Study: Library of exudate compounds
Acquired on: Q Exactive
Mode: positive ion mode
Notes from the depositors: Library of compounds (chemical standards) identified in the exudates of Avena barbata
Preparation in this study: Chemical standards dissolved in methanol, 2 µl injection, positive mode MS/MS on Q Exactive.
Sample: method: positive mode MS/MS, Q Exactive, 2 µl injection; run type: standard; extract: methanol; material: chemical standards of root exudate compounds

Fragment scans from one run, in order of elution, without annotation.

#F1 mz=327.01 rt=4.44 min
98.9850 100
174.9927 55
251.0009 22

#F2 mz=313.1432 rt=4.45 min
91.0550 100
92.0585 4
149.0237 51
150.0269 3
205.0862 3
272.9703 33

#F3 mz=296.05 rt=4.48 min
59.0502 9
88.0766 17
95.0412 4
103.0765 5
184.0198 100
212.8931 5
240.0822 52
250.9885 97
269.0348 52
281.7497 6

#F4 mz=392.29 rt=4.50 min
57.0709 9
71.0865 22
113.1330 4
141.1138 6
142.1188 4
149.0238 100
150.0272 19
167.0344 31
168.0376 5
279.1599 4

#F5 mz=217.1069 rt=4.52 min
89.0604 7
101.0603 3
111.0447 18
129.0551 9
130.0323 3
147.0662 2
155.0706 30
173.0814 47
199.0966 5
217.1065 100

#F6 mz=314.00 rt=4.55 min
91.0551 100
92.0584 13
149.0238 55
150.0270 7
205.0867 4
272.9705 52

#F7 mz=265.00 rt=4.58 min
223.9775 42
241.9882 100
256.0039 35

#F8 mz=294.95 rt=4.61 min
59.0503 4
125.9288 2
154.0452 2
157.0502 5
184.0197 10
203.0923 5
240.0828 9
250.9871 17
269.0355 11
294.9527 100

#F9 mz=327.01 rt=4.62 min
98.9849 100
174.9927 58
251.0009 23
327.0091 4

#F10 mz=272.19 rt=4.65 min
58.0662 19
84.0817 1
123.1173 6
140.1439 4
272.1863 100

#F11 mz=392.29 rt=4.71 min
57.0710 10
71.0865 23
113.1333 3
141.1141 5
142.1180 3
149.0239 100
150.0273 17
167.0345 29
168.0374 4
279.1604 3

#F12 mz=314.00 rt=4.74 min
91.0551 100
92.0584 11
149.0238 56
150.0270 8
205.0863 5
272.9705 58

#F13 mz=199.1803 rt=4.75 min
69.0710 10
74.0974 100
83.0867 3
100.0765 37
111.1174 13
117.1029 3
175.9861 5
182.1544 6
199.1812 95

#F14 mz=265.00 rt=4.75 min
196.9663 2
223.9774 40
241.9882 100
256.0038 32

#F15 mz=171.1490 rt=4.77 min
72.0454 21
83.0866 6
89.0718 51
101.0603 2
111.0444 2
171.1498 100

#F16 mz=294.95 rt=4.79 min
59.0503 3
157.0244 2
157.0502 11
184.0200 14
203.0923 11
212.8861 3
240.0823 9
250.9885 19
269.0357 9
294.9525 100

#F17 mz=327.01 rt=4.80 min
98.9850 100
174.9930 52
251.0009 21

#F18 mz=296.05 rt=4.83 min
59.0502 5
88.0767 25
184.0199 100
189.1561 4
212.8991 5
220.0706 5
240.0831 54
241.9895 5
250.9885 81
269.0359 46

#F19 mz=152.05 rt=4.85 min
58.0662 11
59.0501 1
59.0741 16
85.0228 1
89.0606 7
111.0674 4
152.0479 100

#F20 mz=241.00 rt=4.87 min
89.0605 14
105.0342 9
195.1232 16
209.0603 48
213.9935 100
223.9778 66
232.0042 50

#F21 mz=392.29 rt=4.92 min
57.0710 12
71.0866 22
72.0899 3
113.1331 3
142.1178 4
149.0239 100
150.0274 20
167.0345 30
168.0378 6
279.1599 5

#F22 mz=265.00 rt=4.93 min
223.9776 43
241.9882 100
256.0038 33

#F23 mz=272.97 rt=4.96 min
58.0662 8
60.9964 1
99.0518 1
140.1436 2
203.0335 3
241.2369 5
272.9705 100

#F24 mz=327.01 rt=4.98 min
98.9850 100
174.9928 57
251.0011 24
327.0089 2

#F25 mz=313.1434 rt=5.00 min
91.0551 100
92.0583 5
149.0239 52
150.0271 2
205.0865 5
272.9706 32

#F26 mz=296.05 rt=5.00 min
59.0503 9
88.0767 19
126.9842 4
136.1702 5
149.0241 5
184.0199 100
223.9762 5
240.0827 59
250.9886 73
269.0347 39

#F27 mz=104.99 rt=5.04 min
57.0330 5
58.0662 100
60.0818 10
62.9302 12

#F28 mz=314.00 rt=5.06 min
91.0551 100
92.0585 12
149.0238 53
150.0271 9
205.0870 4
272.9707 50

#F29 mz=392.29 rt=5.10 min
57.0710 11
71.0866 21
72.0899 3
113.1331 2
141.1139 3
149.0239 100
150.0273 19
167.0345 30
168.0379 6
279.1615 4

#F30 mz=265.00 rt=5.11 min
223.9777 42
241.9883 100
256.0040 31

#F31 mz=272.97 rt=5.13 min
58.0662 1
66.0088 1
123.0839 1
123.1180 1
203.0336 3
212.8778 2
224.1064 1
241.2365 2
272.9708 100

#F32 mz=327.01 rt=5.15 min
98.9850 100
174.9929 56
251.0010 25
327.0078 4

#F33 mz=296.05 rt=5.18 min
59.0504 8
67.0339 4
87.0450 6
88.0769 10
114.1140 4
184.0199 100
240.0823 60
250.9885 61
269.0365 33
293.7319 4

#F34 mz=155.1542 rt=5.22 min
58.0662 2
73.0770 17
83.0865 2
95.0612 60
96.0645 2
109.1021 2
126.1034 2
131.9621 2
149.9724 3
155.1550 100

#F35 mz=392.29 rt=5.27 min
57.0710 10
71.0865 21
72.0898 3
141.1138 4
142.1182 3
149.0239 100
150.0272 19
167.0345 29
168.0380 5
279.1596 4

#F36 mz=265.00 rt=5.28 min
223.9775 42
241.9880 100
256.0038 34

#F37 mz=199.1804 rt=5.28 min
69.0709 8
74.0974 100
83.0864 2
100.0765 27
111.1176 13
175.9864 5
182.1547 4
199.1812 78

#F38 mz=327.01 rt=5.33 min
98.9849 100
174.9927 56
251.0006 23
327.0095 3

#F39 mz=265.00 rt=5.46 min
223.9776 42
237.9937 3
241.9882 100
256.0039 31

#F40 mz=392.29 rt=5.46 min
57.0710 10
71.0865 21
113.1332 3
141.1141 5
142.1182 4
149.0238 100
150.0272 17
167.0344 29
168.0381 6
279.1590 4

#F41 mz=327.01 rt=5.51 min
98.9850 100
174.9928 57
251.0009 22
327.0102 3

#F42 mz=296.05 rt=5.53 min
88.0768 20
184.0198 100
240.0825 52
250.9884 71
253.1970 9
269.0352 44

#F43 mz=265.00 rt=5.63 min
223.9777 40
241.9883 100
256.0039 34

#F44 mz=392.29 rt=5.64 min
57.0710 10
71.0866 23
113.1330 3
141.1142 6
142.1181 4
149.0239 100
150.0273 18
167.0346 30
168.0381 6
279.1602 3

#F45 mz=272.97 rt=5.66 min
54.9675 1
57.0762 1
84.0133 1
193.0757 2
203.0333 11
272.9707 100

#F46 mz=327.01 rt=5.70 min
98.9850 100
174.9929 52
251.0011 22
327.0095 3

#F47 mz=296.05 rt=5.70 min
88.0768 16
112.0106 4
184.0198 100
221.1708 6
240.0828 48
241.9872 4
246.0418 5
250.9885 48
253.1971 14
269.0360 27

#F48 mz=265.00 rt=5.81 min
122.0721 3
223.9777 43
241.9883 100
256.0038 33

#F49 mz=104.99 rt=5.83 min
58.0663 100
58.9601 7
60.0819 11
62.9303 10
62.9628 6
88.0768 10
89.0845 13

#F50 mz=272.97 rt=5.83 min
51.9912 1
56.9331 1
106.9498 1
132.9079 1
203.0330 19
226.1691 1
232.0622 2
272.9707 100

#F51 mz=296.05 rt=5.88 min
59.0156 3
88.0768 17
101.0612 3
184.0201 100
240.0827 47
241.9877 4
242.0381 4
250.9883 40
264.1809 4
269.0363 32

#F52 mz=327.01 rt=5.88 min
98.9850 100
174.9929 60
251.0008 22
327.0088 4

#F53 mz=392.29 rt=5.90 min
57.0711 10
71.0866 21
113.1335 3
141.1139 3
149.0240 100
150.0273 20
167.0346 28
168.0377 4
279.1608 3

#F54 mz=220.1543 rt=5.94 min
70.0663 1
87.0451 1
114.0923 2
203.1448 1
205.1595 7
206.1617 1
212.8817 1
220.1555 100

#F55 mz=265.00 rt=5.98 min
122.0721 3
223.9776 44
241.9883 100
256.0042 38

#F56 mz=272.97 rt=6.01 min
124.0521 2
203.0335 19
272.9707 100

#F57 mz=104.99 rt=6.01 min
56.0412 8
58.0663 100
60.0820 8
64.9284 13
80.0782 9
86.0609 9
89.0843 13
94.0086 10

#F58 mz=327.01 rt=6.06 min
98.9850 100
116.9959 2
174.9929 55
251.0013 24
327.0081 4

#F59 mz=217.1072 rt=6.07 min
89.0607 2
101.0606 3
111.0450 20
129.0555 8
130.0327 3
155.0709 27
173.0816 43
199.0978 3
201.1137 2
217.1068 100

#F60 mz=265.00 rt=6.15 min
122.0719 4
223.9776 42
237.9932 3
241.9884 100
256.0039 34

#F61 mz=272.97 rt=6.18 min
118.9006 2
192.0614 1
203.0327 21
272.9707 100

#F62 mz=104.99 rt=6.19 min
51.9365 3
58.0663 100
60.0820 8
62.9301 7
66.9366 4
69.0013 4
88.0766 8
89.0843 6

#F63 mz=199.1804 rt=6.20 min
69.0708 8
74.0974 100
83.0863 2
100.0765 37
111.1173 10
157.9754 6
175.9861 15
182.1542 3
199.1812 90

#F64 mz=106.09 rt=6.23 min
58.0662 68
88.0765 8
89.0844 12
106.0870 100

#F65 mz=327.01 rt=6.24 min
98.9850 100
174.9928 53
251.0009 21
327.0097 3

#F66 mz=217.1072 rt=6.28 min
74.0975 2
89.0606 8
101.0604 3
111.0448 20
129.0554 6
130.0332 4
155.0709 31
173.0813 50
199.0968 4
217.1069 100

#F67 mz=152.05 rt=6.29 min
58.0662 10
59.0502 1
59.0740 13
79.0913 1
89.0605 5
111.0674 2
129.9327 1
152.0477 100

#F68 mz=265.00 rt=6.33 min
122.0718 4
223.9776 43
241.9880 100
256.0038 31

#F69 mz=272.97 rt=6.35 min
118.8665 1
147.0482 1
203.0335 20
212.8755 1
218.0134 1
245.9592 1
272.9706 100

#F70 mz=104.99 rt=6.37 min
58.0662 100
60.0820 10
62.9301 14
64.9282 9
88.0767 10
89.0850 10

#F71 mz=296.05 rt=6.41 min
87.0449 3
88.0767 15
184.0197 100
215.9286 4
224.1050 4
240.0825 62
250.9877 24
269.0356 8

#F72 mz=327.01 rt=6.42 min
98.9850 100
174.9928 69
251.0010 26
327.0085 4

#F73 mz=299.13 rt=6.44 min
57.0711 3
130.9391 28
153.0140 10
187.0018 100
243.0640 22
283.1763 6

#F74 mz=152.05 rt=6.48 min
58.0662 10
59.0741 14
75.0859 1
89.0605 7
99.0459 1
102.8786 1
111.0673 2
111.9229 1
129.9330 2
152.0478 100

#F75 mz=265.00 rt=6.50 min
122.0716 6
223.9775 40
241.9881 100
256.0038 32

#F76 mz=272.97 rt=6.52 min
50.9955 1
72.0818 2
203.0329 20
272.9705 100

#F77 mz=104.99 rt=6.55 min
58.0662 100
62.9301 14
64.9283 7
66.9842 6
72.9313 6
86.0611 7

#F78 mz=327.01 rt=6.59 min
98.9850 100
174.9928 59
251.0010 26

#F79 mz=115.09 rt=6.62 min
58.0662 3
70.0661 100
71.0694 3
88.0765 3
97.0768 7
115.0873 32

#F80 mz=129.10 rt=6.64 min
70.0410 13
70.0661 5
87.0675 100
88.0766 5
111.0924 3
129.1029 24

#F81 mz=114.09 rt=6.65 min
70.0662 100
79.0551 2
97.0769 7
114.0921 50

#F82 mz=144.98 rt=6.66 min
55.0554 3
62.0612 14
62.9301 11
83.0865 2
86.0975 2
103.9565 6
121.9669 100
144.9825 5

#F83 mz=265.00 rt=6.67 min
122.0720 88
144.0483 25
223.9777 41
241.9884 100
256.0038 37

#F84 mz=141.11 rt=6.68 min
58.0663 7
59.0741 1
60.0819 1
71.0614 4
72.0819 4
85.0770 28
98.0722 15
112.0877 53
113.0912 2
141.1140 100

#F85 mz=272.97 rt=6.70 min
104.9932 2
203.0329 26
234.9418 2
246.1677 2
272.9708 100

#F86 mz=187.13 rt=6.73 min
83.0864 12
88.0225 73
104.9931 62
105.0489 4
105.9964 2
142.0693 4
187.1271 100

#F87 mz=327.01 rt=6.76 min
98.9851 100
174.9929 71
251.0010 30
327.0086 5

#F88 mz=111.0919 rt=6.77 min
69.0709 1
70.0410 4
70.0662 11
95.0612 37
111.0925 100

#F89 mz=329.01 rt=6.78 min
98.9850 100
174.9929 39
176.9897 17
251.0015 7
252.9983 13

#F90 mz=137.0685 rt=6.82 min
72.9958 1
121.0514 6
137.0691 100

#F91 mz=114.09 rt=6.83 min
70.0662 100
79.0552 2
97.0769 7
114.0921 45

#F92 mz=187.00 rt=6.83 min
83.0865 8
88.0225 57
104.9931 100
105.0489 2
142.0691 4

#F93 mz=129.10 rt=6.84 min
59.0615 2
70.0410 11
70.0662 7
87.0675 100
88.0766 8
111.0923 4
112.0764 3
129.1028 31

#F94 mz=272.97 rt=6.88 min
70.0347 3
72.0430 3
104.9932 14
107.9676 15
161.1222 3
203.0331 72
212.0706 4
272.9707 100

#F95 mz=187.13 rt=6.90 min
83.0864 6
88.0225 41
104.9931 100
142.0694 2
187.1270 57

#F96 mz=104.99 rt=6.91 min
58.0663 56
60.0819 100
61.0852 5
86.0609 4
88.0765 17

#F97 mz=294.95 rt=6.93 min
88.0766 3
132.8730 2
137.0692 39
157.0500 11
184.0202 16
240.0829 11
294.9527 100

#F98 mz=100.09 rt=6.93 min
55.0554 23
57.0711 2
58.0663 2
59.0615 57
71.0614 100
72.0818 18
83.0866 38
84.0817 6
100.0876 25

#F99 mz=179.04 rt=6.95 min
88.0224 10
120.9832 5
137.0692 4
138.9932 100

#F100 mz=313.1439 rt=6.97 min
91.0552 100
92.0584 4
149.0240 51
150.0270 2
205.0865 3
272.9709 10

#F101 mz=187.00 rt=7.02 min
83.0865 4
88.0224 27
104.9930 100

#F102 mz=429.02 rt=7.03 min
59.0615 100
138.9932 7
343.9529 4
361.9633 31
370.9638 95
371.9612 9
402.0060 20
429.0157 7

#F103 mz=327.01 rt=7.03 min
98.9850 100
104.9930 4
107.9675 3
174.9928 69
251.0009 28
327.0092 4

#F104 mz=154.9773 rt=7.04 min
58.0662 5
69.9621 7
95.0612 62
131.9312 6
131.9619 67
149.9725 100
154.9780 10

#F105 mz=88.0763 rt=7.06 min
70.0662 25
72.0454 8
72.0818 12
88.0766 100

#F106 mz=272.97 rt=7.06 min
66.0226 3
72.0818 4
93.9425 4
104.9931 16
107.9675 21
203.0335 58
212.8938 4
214.0860 4
231.9230 7
272.9706 100

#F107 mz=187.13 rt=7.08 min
83.0865 3
88.0224 25
104.9931 100
105.9964 2
187.1270 33

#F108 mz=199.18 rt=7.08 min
74.0974 39
98.9761 4
100.0764 12
116.9726 17
116.9862 6
131.9959 11
157.9752 36
175.9858 100
176.9897 5
199.1812 38

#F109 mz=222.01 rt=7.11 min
98.9761 66
116.9866 60
134.9971 45
140.0024 42
149.0237 17
158.0131 100
177.0550 10
180.9789 26
180.9948 9
198.9895 27

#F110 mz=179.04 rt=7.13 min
59.0502 2
73.0295 2
88.0223 13
120.9826 5
138.9932 100
150.0271 2
162.0090 5

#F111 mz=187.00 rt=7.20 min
83.0865 3
88.0224 27
104.9930 100

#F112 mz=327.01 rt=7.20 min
98.9850 100
104.9934 3
174.9928 66
251.0009 28
327.0097 4

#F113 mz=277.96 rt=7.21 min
57.0711 5
104.9931 100
107.9676 18
149.0239 35
157.0501 20

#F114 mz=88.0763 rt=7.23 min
70.0662 24
72.0454 8
72.0818 13
88.0766 100

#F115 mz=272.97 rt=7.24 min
53.9990 3
54.0302 3
59.0613 3
104.9932 21
107.9678 18
113.9153 3
169.0930 4
201.0196 5
203.0333 45
272.9706 100

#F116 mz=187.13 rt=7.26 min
83.0866 4
88.0225 27
104.9931 100
105.9965 2
187.1270 36

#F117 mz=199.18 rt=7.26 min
74.0975 40
98.9763 5
100.0765 12
116.9728 15
116.9862 6
131.9960 12
134.9972 5
157.9753 33
175.9859 100
199.1813 42

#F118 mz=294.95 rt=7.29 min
80.0278 2
89.0153 2
157.0504 9
184.0201 16
227.9263 2
240.0837 11
294.9529 100
